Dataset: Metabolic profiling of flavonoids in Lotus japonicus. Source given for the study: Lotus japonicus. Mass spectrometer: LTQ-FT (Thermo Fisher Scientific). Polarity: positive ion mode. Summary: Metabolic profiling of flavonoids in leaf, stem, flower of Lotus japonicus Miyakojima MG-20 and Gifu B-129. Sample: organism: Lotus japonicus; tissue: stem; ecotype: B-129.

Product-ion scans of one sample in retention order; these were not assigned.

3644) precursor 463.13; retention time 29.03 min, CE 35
301.13 | 999; 302.16 | 148

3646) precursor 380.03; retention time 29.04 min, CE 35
309.98 | 270; 310.99 | 428; 311.97 | 999; 312.97 | 125

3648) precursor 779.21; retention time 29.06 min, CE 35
347.19 | 218; 633.15 | 999; 634.14 | 289; 635.25 | 24; 704.01 | 36

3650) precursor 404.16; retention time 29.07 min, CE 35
122.08 | 114; 123.16 | 30; 140.12 | 313; 145.08 | 47; 162.96 | 169; 164.09 | 36; 182.21 | 136; 189.00 | 42; 207.21 | 122; 224.92 | 673; 229.31 | 30; 260.18 | 85; 271.09 | 45; 288.47 | 76; 289.07 | 251; 307.01 | 902; 368.09 | 144; 368.97 | 47; 383.91 | 47; 386.15 | 999; 387.14 | 81; 389.69 | 33

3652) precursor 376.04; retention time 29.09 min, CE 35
307.97 | 999; 308.98 | 111

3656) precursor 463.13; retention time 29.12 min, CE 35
301.12 | 999; 302.14 | 183

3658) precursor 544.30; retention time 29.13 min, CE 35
185.08 | 81; 186.20 | 39; 202.14 | 41; 203.05 | 45; 214.02 | 573; 215.09 | 45; 270.14 | 57; 286.19 | 24; 303.07 | 29; 313.14 | 40; 314.24 | 63; 331.25 | 563; 332.29 | 106; 370.31 | 22; 415.21 | 999; 416.28 | 190; 469.30 | 198; 470.31 | 85; 487.39 | 99; 526.28 | 41

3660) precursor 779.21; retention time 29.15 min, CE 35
347.08 | 185; 348.22 | 30; 633.10 | 999; 634.11 | 298; 635.23 | 32; 704.06 | 40

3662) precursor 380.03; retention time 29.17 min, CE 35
309.92 | 268; 310.93 | 408; 311.91 | 999; 312.94 | 122

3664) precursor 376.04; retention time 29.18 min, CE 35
307.93 | 999; 308.91 | 124

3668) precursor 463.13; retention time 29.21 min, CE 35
301.11 | 999; 302.06 | 176

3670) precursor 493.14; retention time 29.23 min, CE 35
331.09 | 999; 332.09 | 177

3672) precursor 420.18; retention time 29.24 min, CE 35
273.09 | 999; 274.14 | 145; 287.03 | 133; 291.08 | 69; 398.00 | 72; 402.12 | 108; 403.25 | 38

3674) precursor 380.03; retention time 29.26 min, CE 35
309.93 | 160; 310.98 | 419; 311.97 | 999; 312.93 | 135

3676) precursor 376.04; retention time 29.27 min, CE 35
308.00 | 999; 308.96 | 125

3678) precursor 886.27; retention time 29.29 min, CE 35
273.98 | 260; 287.20 | 73; 292.05 | 205; 360.99 | 23; 433.03 | 144; 435.56 | 21; 449.19 | 35; 453.89 | 999; 563.88 | 38; 594.89 | 98; 600.14 | 30; 739.96 | 77

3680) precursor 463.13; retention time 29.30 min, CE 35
301.13 | 999; 302.12 | 175

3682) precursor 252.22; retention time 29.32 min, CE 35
173.09 | 33; 174.26 | 31; 175.08 | 48; 195.12 | 28; 207.04 | 999; 208.13 | 92; 210.96 | 59; 234.71 | 25

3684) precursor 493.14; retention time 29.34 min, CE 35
331.12 | 999; 332.09 | 180

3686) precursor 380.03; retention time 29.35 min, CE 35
309.96 | 146; 311.02 | 423; 311.98 | 999; 313.00 | 111

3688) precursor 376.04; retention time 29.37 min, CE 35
307.92 | 999; 308.93 | 114

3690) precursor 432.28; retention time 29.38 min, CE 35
269.24 | 35; 385.96 | 23; 415.19 | 999; 416.26 | 176

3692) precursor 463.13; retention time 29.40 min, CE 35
301.10 | 999; 302.09 | 185

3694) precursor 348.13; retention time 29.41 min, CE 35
124.07 | 999; 125.21 | 120; 142.03 | 900; 143.04 | 57; 166.12 | 329; 184.07 | 92; 189.04 | 70; 207.99 | 44; 232.01 | 74; 262.20 | 548; 268.17 | 188; 286.16 | 84; 296.92 | 131; 297.64 | 62; 303.17 | 73; 304.13 | 306; 305.21 | 90; 310.82 | 121; 312.15 | 280; 313.23 | 77; 330.06 | 438; 331.06 | 67

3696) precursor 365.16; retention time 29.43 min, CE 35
127.06 | 36; 230.88 | 307; 232.00 | 29; 248.28 | 107; 248.90 | 679; 249.95 | 56; 303.10 | 61; 320.05 | 158; 320.65 | 685; 321.64 | 60; 348.07 | 999; 349.16 | 82

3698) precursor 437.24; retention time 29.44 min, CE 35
211.19 | 299; 229.10 | 999; 230.22 | 206; 261.29 | 91; 355.66 | 146; 371.02 | 93; 373.08 | 119; 378.18 | 101; 391.09 | 367; 392.19 | 190; 393.37 | 390; 394.68 | 121; 401.99 | 151; 406.28 | 94; 416.15 | 779; 417.00 | 148; 418.47 | 218; 419.28 | 620; 420.06 | 154; 421.14 | 177; 429.07 | 110; 437.46 | 207

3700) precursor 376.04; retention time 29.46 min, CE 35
307.93 | 999; 308.90 | 128

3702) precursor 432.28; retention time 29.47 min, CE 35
269.18 | 20; 415.15 | 999; 416.25 | 201

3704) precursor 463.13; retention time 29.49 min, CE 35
301.14 | 999; 302.20 | 144

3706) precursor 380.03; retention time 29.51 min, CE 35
310.02 | 124; 311.00 | 396; 311.98 | 999; 313.01 | 102

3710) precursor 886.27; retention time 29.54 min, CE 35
273.39 | 23; 274.04 | 305; 287.08 | 184; 292.11 | 204; 361.13 | 25; 433.08 | 215; 454.02 | 999; 495.21 | 22; 578.14 | 24; 594.93 | 188; 722.11 | 29; 740.13 | 35; 867.15 | 22; 867.88 | 22

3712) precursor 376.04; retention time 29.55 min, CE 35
307.97 | 999; 308.98 | 118

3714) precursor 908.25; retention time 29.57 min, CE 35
476.16 | 342; 477.13 | 74; 705.25 | 33; 762.22 | 999; 763.20 | 348; 764.28 | 87; 851.19 | 74; 852.30 | 28

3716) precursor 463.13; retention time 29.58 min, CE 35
301.15 | 999; 302.13 | 170; 389.71 | 37

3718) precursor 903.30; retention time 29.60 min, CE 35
339.47 | 367; 365.07 | 382; 405.83 | 583; 472.14 | 453; 491.38 | 348; 516.18 | 842; 636.90 | 436; 671.22 | 315; 720.99 | 380; 726.13 | 651; 738.98 | 768; 767.43 | 999; 769.37 | 387; 786.47 | 456; 788.36 | 381; 822.88 | 368; 857.30 | 674; 870.40 | 529; 875.21 | 355; 883.01 | 424; 884.19 | 746; 885.25 | 830

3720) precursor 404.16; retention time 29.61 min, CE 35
140.26 | 60; 160.10 | 21; 188.07 | 276; 189.09 | 45; 206.14 | 21; 224.14 | 55; 288.24 | 44; 306.02 | 68; 324.26 | 61; 350.18 | 21; 356.26 | 21; 367.99 | 60; 386.14 | 999; 387.16 | 298; 393.77 | 25

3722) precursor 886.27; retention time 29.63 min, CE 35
273.92 | 326; 287.12 | 154; 291.99 | 320; 361.23 | 22; 433.12 | 214; 435.86 | 37; 453.38 | 92; 454.06 | 999; 594.90 | 192; 739.82 | 33

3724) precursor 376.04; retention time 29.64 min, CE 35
243.26 | 20; 307.94 | 999; 308.89 | 141

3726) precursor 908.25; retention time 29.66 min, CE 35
476.21 | 292; 477.21 | 62; 705.06 | 28; 762.18 | 999; 763.18 | 326; 764.29 | 77; 851.20 | 52

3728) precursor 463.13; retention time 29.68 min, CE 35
301.08 | 999; 302.07 | 160; 389.71 | 35

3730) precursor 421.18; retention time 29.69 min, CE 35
273.12 | 51; 404.05 | 999

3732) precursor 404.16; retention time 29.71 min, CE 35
140.07 | 72; 164.18 | 20; 188.14 | 260; 189.13 | 26; 224.12 | 51; 242.03 | 25; 270.12 | 35; 284.10 | 23; 288.18 | 54; 324.10 | 35; 368.12 | 87; 369.17 | 20; 386.26 | 999; 387.15 | 217

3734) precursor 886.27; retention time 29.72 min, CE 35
274.02 | 280; 287.19 | 140; 291.96 | 209; 433.05 | 230; 453.85 | 999; 594.89 | 183; 783.33 | 21; 868.18 | 30

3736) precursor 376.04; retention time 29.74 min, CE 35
243.13 | 51; 307.95 | 999; 309.04 | 115

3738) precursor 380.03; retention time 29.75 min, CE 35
309.91 | 195; 310.93 | 428; 311.92 | 999; 312.90 | 110

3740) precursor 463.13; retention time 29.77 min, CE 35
301.10 | 999; 302.12 | 157

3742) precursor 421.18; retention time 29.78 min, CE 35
273.15 | 39; 288.08 | 22; 404.05 | 999

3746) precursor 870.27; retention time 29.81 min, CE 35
257.98 | 195; 276.09 | 109; 287.31 | 71; 433.17 | 93; 438.00 | 999; 562.13 | 158; 563.25 | 138; 648.05 | 52; 649.07 | 39; 696.18 | 101; 697.34 | 46; 706.12 | 96; 707.17 | 78; 708.12 | 54; 723.55 | 54; 736.25 | 50; 739.22 | 50; 824.14 | 62; 829.97 | 49; 850.18 | 90; 852.16 | 103; 853.04 | 68

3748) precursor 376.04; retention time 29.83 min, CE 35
307.92 | 999; 308.95 | 129

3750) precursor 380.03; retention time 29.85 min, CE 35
309.99 | 213; 311.02 | 401; 311.98 | 999; 312.95 | 132

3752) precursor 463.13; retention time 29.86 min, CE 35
301.10 | 999; 302.10 | 186

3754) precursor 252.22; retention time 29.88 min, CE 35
122.14 | 21; 173.08 | 27; 174.12 | 23; 175.12 | 36; 207.03 | 999; 208.14 | 96; 211.04 | 39; 234.41 | 26; 235.29 | 29

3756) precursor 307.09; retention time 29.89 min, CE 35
175.12 | 44; 203.16 | 25; 245.22 | 24; 261.04 | 268; 262.17 | 45; 280.05 | 22; 289.02 | 999; 290.10 | 165

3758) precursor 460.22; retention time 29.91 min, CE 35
165.04 | 455; 262.96 | 831; 280.70 | 999; 281.75 | 30; 327.21 | 21; 415.16 | 155; 416.30 | 26; 424.96 | 24; 441.12 | 21; 442.32 | 43

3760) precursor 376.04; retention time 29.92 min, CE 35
307.99 | 999; 309.05 | 120

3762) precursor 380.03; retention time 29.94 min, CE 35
309.95 | 186; 311.02 | 389; 311.97 | 999; 312.96 | 115

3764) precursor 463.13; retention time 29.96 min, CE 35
301.15 | 999; 302.13 | 182

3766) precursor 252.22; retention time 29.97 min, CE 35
173.05 | 20; 175.01 | 52; 195.13 | 32; 207.05 | 999; 208.10 | 77; 211.16 | 73; 231.30 | 22

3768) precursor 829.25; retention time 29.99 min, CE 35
287.15 | 855; 432.98 | 999; 553.50 | 23; 594.92 | 36

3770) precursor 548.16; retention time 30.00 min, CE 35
244.02 | 375; 301.20 | 408; 357.99 | 267; 361.19 | 207; 375.86 | 542; 384.77 | 245; 386.14 | 165; 393.85 | 300; 449.14 | 191; 471.56 | 260; 485.46 | 190; 487.46 | 337; 500.91 | 931; 501.93 | 470; 502.98 | 290; 512.33 | 202; 513.13 | 999; 528.28 | 333; 529.22 | 658; 530.46 | 994; 531.19 | 433; 536.71 | 208

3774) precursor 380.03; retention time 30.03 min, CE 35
310.01 | 271; 310.96 | 423; 311.93 | 999; 313.01 | 113

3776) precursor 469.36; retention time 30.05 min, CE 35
209.11 | 257; 235.33 | 129; 275.16 | 95; 292.99 | 69; 295.94 | 71; 307.18 | 81; 314.16 | 64; 379.92 | 60; 388.74 | 106; 422.11 | 72; 422.99 | 120; 424.02 | 173; 425.08 | 109; 432.10 | 92; 433.08 | 107; 434.10 | 46; 441.38 | 47; 447.83 | 119; 449.14 | 66; 450.24 | 999; 451.22 | 530; 452.14 | 377

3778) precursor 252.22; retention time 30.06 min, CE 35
172.91 | 35; 174.10 | 25; 175.16 | 47; 195.00 | 29; 207.07 | 999; 208.18 | 100; 210.92 | 75; 230.35 | 34; 235.15 | 30
